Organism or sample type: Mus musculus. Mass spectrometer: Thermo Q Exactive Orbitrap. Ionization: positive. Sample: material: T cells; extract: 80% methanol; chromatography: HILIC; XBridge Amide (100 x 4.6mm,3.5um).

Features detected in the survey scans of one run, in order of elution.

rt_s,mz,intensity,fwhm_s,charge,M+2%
341,186.2214,6.8e4,9,-,-
342,441.3316,3.4e5,9,1,-
342,330.1958,2.8e5,7,1,-
342,261.2321,9.0e4,9,-,-
342,272.2945,4.3e4,7,-,-
342,81.0469,2.2e4,19,-,-
342,242.2475,1.9e4,7,-,-
344,209.2010,3.9e5,9,1,-
344,218.9430,2.0e5,102,-,-
344,132.0971,1.5e5,41,-,-
344,191.0079,5.2e4,26,-,-
344,172.2057,5.1e4,7,-,-
344,165.1134,4.5e4,36,-,-
344,228.2319,2.2e4,81,-,-
346,314.3047,9.0e4,9,-,-
346,206.9818,5.8e4,26,-,-
346,240.1491,3.8e4,7,-,-
346,246.7839,2.8e4,45,-,-
346,103.1229,2.0e4,57,-,-
346,163.1115,2.0e4,21,-,-
346,386.2216,1.8e4,9,-,-
348,268.1805,4.7e5,12,1,-
348,409.1827,4.2e4,17,-,-
348,240.1743,4.1e4,7,-,-
348,365.1564,4.0e4,17,-,-
348,321.1304,2.7e4,17,-,-
348,114.1277,2.0e4,68,-,-
348,197.0006,1.9e4,24,-,-
348,125.0838,1.7e4,59,-,-
348,175.0339,1.6e4,16,-,-
349,188.2006,1.8e5,9,-,-
349,434.3118,1.3e5,24,-,-
349,182.1901,8.4e4,38,-,-
349,260.2581,4.8e4,7,-,-
349,184.2058,3.5e4,7,-,-
349,244.7865,2.4e4,50,-,-
349,262.7578,1.7e4,21,-,-
351,202.9691,1.3e5,104,-,-
351,61.0399,1.2e5,272,-,-
351,410.3369,5.6e4,16,-,-
